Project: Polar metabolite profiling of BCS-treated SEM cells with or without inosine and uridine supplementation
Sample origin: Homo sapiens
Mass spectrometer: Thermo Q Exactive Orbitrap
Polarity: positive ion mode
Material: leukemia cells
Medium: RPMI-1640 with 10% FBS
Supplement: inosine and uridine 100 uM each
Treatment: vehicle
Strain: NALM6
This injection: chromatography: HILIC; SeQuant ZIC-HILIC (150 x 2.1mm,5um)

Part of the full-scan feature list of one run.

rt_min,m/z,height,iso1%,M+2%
10.77,106.086,8.3e4,-,-
10.77,72.044,7.0e4,-,-
10.77,181.090,6.7e4,-,-
10.77,328.109,6.6e4,-,-
10.77,448.050,6.5e4,-,-
10.79,249.108,1.9e5,-,-
10.79,430.089,1.1e5,-,-
10.79,409.059,9.9e4,-,-
10.79,525.089,8.2e4,-,-
10.79,141.066,7.5e4,-,-
10.79,268.103,7.4e4,-,-
10.79,163.079,6.2e4,-,-
10.79,138.076,5.5e4,-,-
10.81,333.042,4.1e5,-,-
10.81,354.083,1.7e5,-,-
10.81,410.373,1.5e5,-,-
10.81,447.074,8.6e4,-,-
10.81,323.060,8.4e4,-,-
10.81,431.079,8.2e4,-,-
10.83,705.938,3.0e5,-,-
10.83,230.027,1.6e5,-,-
10.83,450.066,1.6e5,-,-
10.83,598.000,1.5e5,-,-
10.83,313.064,1.0e5,-,-
10.83,182.081,7.3e4,-,-
10.83,215.066,6.6e4,-,-
10.83,162.040,6.5e4,-,-
10.83,86.096,6.3e4,-,-
10.83,455.021,5.8e4,-,-
10.85,340.079,1.2e5,-,-
10.85,823.762,1.1e5,-,-
10.85,493.079,6.7e4,-,-
10.87,291.032,3.9e5,-,-
10.87,449.034,1.4e5,-,-
10.87,214.032,1.0e5,-,-
10.87,426.103,8.5e4,-,-
10.87,349.016,7.7e4,-,-
10.89,617.822,5.8e5,-,-
10.89,238.038,2.8e5,-,-
10.89,444.079,1.8e5,-,-
10.89,445.110,1.4e5,-,-
10.89,144.138,7.0e4,-,-
10.89,360.053,6.2e4,-,-
10.89,159.157,6.1e4,-,-
10.89,422.092,5.6e4,-,-
10.91,364.098,4.9e5,-,-
10.91,303.032,2.5e5,-,-
10.91,432.055,1.7e5,-,-
10.91,706.654,1.2e5,-,-
10.91,267.083,6.3e4,-,-
10.91,761.989,6.1e4,-,-
10.91,438.220,5.4e4,-,-
10.93,338.071,3.0e5,-,-
10.93,427.100,2.7e5,-,-
10.93,477.085,2.6e5,-,-
10.93,319.077,2.5e5,-,-
10.93,618.448,1.8e5,-,-
10.93,740.010,1.2e5,-,-
10.93,823.427,1.1e5,-,-
10.93,529.080,9.5e4,-,-
10.93,351.054,7.0e4,-,-
10.93,236.057,6.4e4,-,-
10.93,391.086,5.9e4,-,-
10.93,426.123,5.8e4,-,-
10.93,157.170,5.3e4,-,-
10.95,359.058,1.1e5,-,-
10.95,305.268,7.5e4,-,-
10.95,298.076,6.2e4,-,-
10.97,225.072,5.8e5,-,-
10.97,233.026,2.4e5,-,-
10.97,705.795,1.5e5,-,-
10.97,174.998,1.1e5,-,-
10.97,264.054,9.4e4,-,-
10.97,211.019,8.4e4,-,-
10.97,246.001,7.6e4,-,-
10.97,152.071,6.6e4,-,-
10.97,844.434,6.5e4,-,-
10.97,161.165,5.6e4,-,-
10.99,170.092,8.4e5,9,-
10.99,307.077,6.2e5,-,-
10.99,255.008,5.5e4,-,-
10.99,337.076,5.4e4,-,-
11.01,190.035,6.5e5,-,-
11.01,229.045,2.3e5,-,-
11.01,231.061,1.7e5,-,-
11.01,507.098,1.5e5,-,-
11.01,162.040,7.4e4,-,-
11.01,160.097,6.7e4,-,-
11.01,142.086,6.6e4,-,-
11.01,236.124,6.4e4,-,-
11.01,233.065,6.4e4,-,-
11.01,229.034,5.7e4,-,-
11.01,213.123,5.6e4,-,-
11.01,138.076,5.5e4,-,-
11.03,118.079,4.5e5,-,-
11.03,388.048,1.4e5,-,-
11.03,270.001,9.2e4,-,-
11.03,407.081,7.8e4,-,-
11.03,495.095,7.5e4,-,-
11.03,115.964,7.0e4,-,-
11.03,129.102,6.1e4,-,-
11.03,137.071,5.5e4,-,-
11.03,203.062,5.2e4,-,-
11.05,618.197,5.6e5,-,-
11.05,195.025,4.9e5,-,-
11.05,164.067,4.1e5,-,-
11.05,618.323,3.8e5,-,-
11.05,348.055,1.8e5,-,-
11.05,228.975,1.4e5,-,-
11.05,125.038,1.3e5,-,-
11.05,157.988,1.0e5,-,-
11.05,618.573,8.0e4,-,-
11.05,197.023,7.0e4,-,-
11.05,308.080,6.9e4,-,-
11.05,172.060,6.4e4,-,-
11.05,229.973,6.1e4,-,-
11.05,358.367,5.7e4,-,-
11.07,123.040,6.9e5,-,-
11.07,156.991,2.3e5,-,-
11.07,110.071,1.8e5,-,-
11.07,236.051,1.5e5,-,-
11.07,310.086,8.8e4,-,-
11.07,124.040,8.3e4,-,-
11.07,230.971,7.1e4,-,-
11.07,320.108,6.7e4,-,-
11.07,130.086,6.4e4,-,-
11.07,100.076,6.4e4,-,-
11.07,166.065,6.3e4,-,-
11.07,96.044,5.2e4,-,-
11.09,706.081,3.6e5,-,-
11.09,619.166,2.7e5,-,-
11.09,613.158,2.2e5,-,-
11.09,164.085,2.0e5,-,-
11.09,590.089,1.7e5,-,-
11.09,82.014,1.4e5,-,-
11.09,345.042,1.2e5,-,-
11.09,147.029,1.1e5,-,-
11.09,158.986,1.0e5,-,-
11.09,263.049,7.5e4,-,-
11.09,570.457,7.3e4,-,-
11.09,149.064,6.6e4,-,-
11.09,72.044,5.7e4,-,-
11.09,199.015,5.2e4,-,-
11.11,617.947,6.6e5,-,-
11.11,277.102,5.2e5,-,-
11.11,706.368,2.7e5,-,-
11.11,175.144,1.9e5,-,-
11.11,259.092,1.7e5,-,-
11.11,467.996,1.2e5,-,-
11.11,502.243,6.0e4,-,-
11.11,244.045,5.1e4,-,-
11.13,248.076,3.1e5,-,-
11.13,286.055,1.1e5,-,-
11.13,168.990,7.5e4,-,-
11.13,435.219,7.4e4,-,-
11.13,117.113,7.3e4,-,-
11.13,167.074,7.2e4,-,-
11.13,337.076,5.7e4,-,-
11.17,203.150,7.3e5,10,-
11.17,706.225,3.7e5,-,-
11.17,340.027,1.9e5,-,-
11.17,708.487,7.6e4,-,-
11.17,264.047,6.7e4,-,-
11.17,154.086,5.8e4,-,-
11.18,746.097,2.6e5,-,-
11.18,823.595,1.1e5,-,-
11.18,618.573,1.0e5,-,-
11.18,153.091,6.9e4,-,-
11.20,618.072,6.5e5,-,-
11.20,409.077,2.6e5,-,-
11.20,458.307,7.8e4,-,-
11.20,164.091,7.3e4,-,-
11.20,268.103,6.9e4,-,-
11.20,285.069,5.3e4,-,-
11.22,245.077,7.2e5,11,-
11.22,249.071,4.4e5,-,-
11.22,433.039,3.5e5,-,-
11.22,411.113,1.6e5,-,-
11.22,455.021,8.6e4,-,-
11.22,409.098,7.4e4,-,-
11.22,400.305,6.8e4,-,-
11.22,216.196,6.7e4,-,-
11.22,271.053,6.3e4,-,-
11.22,159.157,5.6e4,-,-
11.24,277.055,2.5e5,-,-
11.24,142.939,1.2e5,-,-
11.24,432.042,8.4e4,-,-
11.24,415.028,7.9e4,-,-
11.24,305.268,6.2e4,-,-
11.24,313.096,5.9e4,-,-
11.26,427.087,6.0e5,-,-
11.26,183.029,2.1e5,-,-
11.26,188.116,1.8e5,-,-
11.26,411.076,1.6e5,-,-
11.26,375.223,1.3e5,-,-
11.26,277.032,9.1e4,-,-
11.26,299.013,7.8e4,-,-
11.26,130.123,7.2e4,-,-
11.26,391.087,7.2e4,-,-
11.26,506.257,6.3e4,-,-
